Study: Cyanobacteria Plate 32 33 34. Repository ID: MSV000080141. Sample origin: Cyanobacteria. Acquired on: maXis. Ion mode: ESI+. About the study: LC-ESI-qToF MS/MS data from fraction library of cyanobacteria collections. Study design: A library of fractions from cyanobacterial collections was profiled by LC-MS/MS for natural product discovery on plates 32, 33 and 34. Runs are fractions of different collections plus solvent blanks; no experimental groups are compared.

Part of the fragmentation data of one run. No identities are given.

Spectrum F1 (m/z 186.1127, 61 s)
tall (20-100%): m/z 136.9191 137.9267 144.9870 145.9877 146.9855 153.9601 154.9934 155.9562 155.9916 167.9380 169.9328
medium (5-20%): m/z 106.9797 114.9859 124.9928 125.9883 133.9984 134.9200 134.9941 151.9427 156.9889 170.9609 182.9459

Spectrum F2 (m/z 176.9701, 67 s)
tall (20-100%): m/z 101.0033 106.9992 116.0050 146.0083 147.0041
medium (5-20%): m/z 117.0030 118.0027 125.0112 137.0024 137.9959 140.0100 147.9996
short (0-5%): m/z 97.9936

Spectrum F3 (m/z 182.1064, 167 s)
tall (20-100%): m/z 107.0686 163.1334 164.1387 182.1066
medium (5-20%): m/z 100.9882 101.0948 113.0302 126.0419 143.0023 149.0527 150.0551 154.0792 163.0293 164.0707

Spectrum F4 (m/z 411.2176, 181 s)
tall (20-100%): m/z 411.2168
medium (5-20%): m/z 109.0650 137.0948 145.0982 159.1095 165.0850 173.1283 185.0986 195.0973 199.1492 211.1094 213.1650 295.1995 305.1699 313.1789 313.2194 331.1915 337.2497 347.2172 349.0903 395.2280 409.2030

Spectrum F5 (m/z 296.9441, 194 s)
tall (20-100%): m/z 139.0218 140.0265 140.9196 296.9438
medium (5-20%): m/z 91.0539 92.0609 105.0715 111.0258 141.0169 193.1196
short (0-5%): m/z 107.0850 109.1045 223.1610

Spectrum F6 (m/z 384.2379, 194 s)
tall (20-100%): m/z 203.1039 224.1282 384.2380
medium (5-20%): m/z 128.1067 164.1058 187.1090 204.1068 221.1133 223.1307 291.1941 338.1976 350.2303 351.2345
short (0-5%): m/z 109.0640 112.0774 156.0995 159.1167 192.1393 195.1279 205.1192 206.1196 225.1312

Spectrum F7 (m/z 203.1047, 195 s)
tall (20-100%): m/z 203.1040
medium (5-20%): m/z 159.1192

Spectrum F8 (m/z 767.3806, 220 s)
tall (20-100%): m/z 395.1866 396.1906
medium (5-20%): m/z 315.1912 397.1864
short (0-5%): m/z 277.1107 287.1572 288.1715 293.1007 316.1949 393.1984 398.2316 399.1925 403.1976 765.4110

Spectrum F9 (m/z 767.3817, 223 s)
tall (20-100%): m/z 395.1872 396.1891
medium (5-20%): m/z 315.1923 397.1895
short (0-5%): m/z 316.1955

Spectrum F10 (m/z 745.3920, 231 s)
tall (20-100%): m/z 437.1943 438.1964
medium (5-20%): m/z 331.1889 332.1932 439.1978
short (0-5%): m/z 138.0671 287.1688 303.1263 315.1555 315.1962 333.1952 373.1935 395.1844 396.1914 419.1838 421.1926 745.3950

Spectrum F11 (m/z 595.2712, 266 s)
tall (20-100%): m/z 595.2747
medium (5-20%): m/z 289.1727 309.1729 315.1873 317.2092 369.1648 423.1956
short (0-5%): m/z 301.1767

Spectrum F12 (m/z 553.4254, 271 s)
tall (20-100%): m/z 256.1675 317.2095 318.2157 319.1858 553.4271
medium (5-20%): m/z 161.0925 171.1152 173.1333 175.1517 181.1017 213.1669 245.1095 257.1719 259.2033 277.2132 299.1956 301.1770 320.1884 329.2552 369.2755 371.3081 397.3167

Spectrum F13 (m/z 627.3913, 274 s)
tall (20-100%): m/z 205.0827 317.2085 318.2112 331.1882
medium (5-20%): m/z 173.0988 206.0883 245.1156 299.1981 313.1763 319.1908 320.1879 332.1891 333.1781 337.1027
short (0-5%): m/z 167.0732 204.1118 316.1571 335.1963 351.1821 369.1991 609.3804

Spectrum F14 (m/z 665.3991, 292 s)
tall (20-100%): m/z 355.1846 356.1891
medium (5-20%): m/z 147.0020 159.0388 173.0567 187.0689 227.1013 267.1300 268.1397 285.1433 333.2043 357.2015 359.2171 377.2335
short (0-5%): m/z 269.1429 300.1337 381.2027

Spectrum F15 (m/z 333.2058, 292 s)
tall (20-100%): m/z 246.1599
medium (5-20%): m/z 205.1194 247.1631 278.1497 333.2029
short (0-5%): m/z 166.0970 207.0984 221.1131 245.1512 279.1531

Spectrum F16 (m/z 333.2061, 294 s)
tall (20-100%): m/z 246.1594
medium (5-20%): m/z 205.1187 247.1622 278.1498 333.2045
short (0-5%): m/z 207.1006 279.1527

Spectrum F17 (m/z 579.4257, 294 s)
tall (20-100%): m/z 291.1924 579.4250
medium (5-20%): m/z 149.0951 221.1179 251.2011 269.2115 275.1999 277.2151 292.1976 309.2038
short (0-5%): m/z 107.0867 109.1026 135.1163 155.1035 167.1040 189.1151 197.1344 205.1880 235.1698 252.1997 293.2102 373.3124

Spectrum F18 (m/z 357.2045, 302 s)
tall (20-100%): m/z 229.1197 270.1599 357.2036
medium (5-20%): m/z 149.0567 150.0640 163.0700 190.0939 203.1052 216.1138 230.1213 271.1613 287.1624 302.1521 339.1870
short (0-5%): m/z 159.0789 189.0884 208.0712 233.1122 261.1129 269.1538 281.2055 311.1628

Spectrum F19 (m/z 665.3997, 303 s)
tall (20-100%): m/z 270.1584 357.2043
medium (5-20%): m/z 229.1189 333.2037 337.1728 355.1870 356.1898 358.2071
short (0-5%): m/z 105.0696 189.0876 190.0971 229.0814 247.1300 269.1131 275.2051 276.2039 287.1599 302.1487 311.1592 315.1906 353.1816 379.1976

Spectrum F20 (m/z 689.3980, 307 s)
tall (20-100%): m/z 311.1605 357.2042
medium (5-20%): m/z 211.0716 251.0994 309.1457 310.1573 312.1675 321.1374 333.1436 339.1928 340.2023 355.1868 356.1945 358.2076 361.1756 373.1707 377.2158 379.1854 380.1836 381.2025
short (0-5%): m/z 328.1690 362.1774

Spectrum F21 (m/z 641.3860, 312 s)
tall (20-100%): m/z 247.1304 315.1927 333.2038
medium (5-20%): m/z 206.1264 207.0992 245.1148 246.1577 287.1613 316.1961 331.1858 334.2053
short (0-5%): m/z 173.0936 205.1190 208.1034 246.1218 248.1341 311.1631 332.2310 335.2080 345.2004 355.1866 357.2068

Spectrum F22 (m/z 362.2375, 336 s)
tall (20-100%): m/z 135.1174 232.1397 362.2386

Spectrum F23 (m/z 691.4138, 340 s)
tall (20-100%): m/z 151.0363 357.2030 358.2051
medium (5-20%): m/z 173.0169 191.0670 228.1054 339.1915 359.2143 379.1853
short (0-5%): m/z 152.0376 173.0522 189.0888 190.0944 231.1003 271.1281 311.1613 355.1869 380.1856

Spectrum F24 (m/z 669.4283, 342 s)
tall (20-100%): m/z 151.0353 247.1306 335.2189 357.2036 358.2061
medium (5-20%): m/z 191.0689 231.1001 248.1338 257.1094 271.1319 317.2095 336.2208 339.1926 340.1958 359.2151
short (0-5%): m/z 140.0651 173.0917 207.0962 235.1274 269.1084 318.2064 333.2032

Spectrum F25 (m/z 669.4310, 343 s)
tall (20-100%): m/z 247.1307 317.2074 335.2188 336.2226 357.2030 358.2058 359.2175
medium (5-20%): m/z 151.0365 191.0665 192.1126 193.0838 208.0997 219.1379 221.1157 230.1341 231.0980 318.2102 339.1940 340.1966 341.2086 345.2038 360.2239

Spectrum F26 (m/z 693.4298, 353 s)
tall (20-100%): m/z 271.1295 359.2189 360.2205
medium (5-20%): m/z 121.0274 151.0388 189.0933 191.0680 230.1300 272.1339 293.1093 313.1295 339.1865 341.2069 342.2244 357.2018 358.2076 361.2260 383.2169
short (0-5%): m/z 190.0935 203.0665 232.0997 259.1263

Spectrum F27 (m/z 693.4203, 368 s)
tall (20-100%): m/z 215.1390 231.0975 341.2068 359.2179 360.2206
medium (5-20%): m/z 233.1501 342.2101 357.1982 381.2038 383.2187
short (0-5%): m/z 190.0930 191.0637 217.0848 230.9041 232.1037 333.2033 335.2120 337.1082 341.2607 358.2096 365.2114 373.1646

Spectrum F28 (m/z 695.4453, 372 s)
tall (20-100%): m/z 191.0670 359.2194 360.2212 383.2175
medium (5-20%): m/z 165.0488 192.0705 235.1295 245.1120 253.1565 341.2080 361.2328 381.2020 384.2178
short (0-5%): m/z 163.0743 189.0838 190.0949 231.0986 339.1844 359.2750 362.2315 364.2063 365.1999

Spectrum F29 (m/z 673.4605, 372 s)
tall (20-100%): m/z 191.0678 337.2340 359.2185 360.2214
medium (5-20%): m/z 149.0948 192.0715 235.1289 338.2383 341.2087 361.2305
short (0-5%): m/z 150.0939 190.0935 193.0705 207.0967 231.0976 245.1082 247.1318 249.1477 271.1310 337.1000 339.2400 342.2115

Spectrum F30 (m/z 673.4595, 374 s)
tall (20-100%): m/z 191.0677 235.1299 337.2344 359.2183 360.2213
medium (5-20%): m/z 192.0713 257.1145 338.2343 341.2080 361.2309
short (0-5%): m/z 149.0955 175.1096 231.0948 236.1360 271.1268 333.2032 335.2154 337.1054 342.2169 357.2041 357.2364 362.2371

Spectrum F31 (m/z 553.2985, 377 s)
tall (20-100%): m/z 553.2975
medium (5-20%): m/z 240.0889 254.0985 337.2229

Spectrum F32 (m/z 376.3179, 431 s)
tall (20-100%): m/z 376.3175
medium (5-20%): m/z 273.1916 301.1425

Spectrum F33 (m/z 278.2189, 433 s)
tall (20-100%): m/z 93.0688 105.0725 107.0861 109.1005 121.1005 135.1178 147.1166 149.0234 149.1330 163.1462 164.1558 175.1112 175.1474 189.1240 207.1381 217.1923 221.1540 231.1750 235.1698 241.1939 259.2032 278.2189

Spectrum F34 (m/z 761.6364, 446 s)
tall (20-100%): m/z 392.3141
medium (5-20%): m/z 221.1750 262.1775 393.3172
short (0-5%): m/z 164.1052 178.1207 192.1366 236.1626 250.1776 374.3015 394.3173

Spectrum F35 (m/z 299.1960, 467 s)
tall (20-100%): m/z 299.1949
medium (5-20%): m/z 109.0987 136.1192 150.1363 154.1314 178.1643 220.2166 237.2210 238.2235 255.2295 256.2336

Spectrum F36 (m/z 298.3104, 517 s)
tall (20-100%): m/z 228.2336 298.3094
medium (5-20%): m/z 109.1023 239.2341 257.2479 258.2507 275.2610
short (0-5%): m/z 116.1037

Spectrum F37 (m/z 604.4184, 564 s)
tall (20-100%): m/z 604.4179
medium (5-20%): m/z 266.1743
short (0-5%): m/z 182.0807 601.3967

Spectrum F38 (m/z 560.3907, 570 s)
tall (20-100%): m/z 560.3937
medium (5-20%): m/z 151.1310 327.2000 387.2436

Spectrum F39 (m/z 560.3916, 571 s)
tall (20-100%): m/z 560.3929
medium (5-20%): m/z 448.2569
short (0-5%): m/z 182.0776

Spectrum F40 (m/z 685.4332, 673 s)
tall (20-100%): m/z 685.4337
short (0-5%): m/z 621.4664

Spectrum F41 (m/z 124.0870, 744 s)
tall (20-100%): m/z 124.0863
medium (5-20%): m/z 122.0974
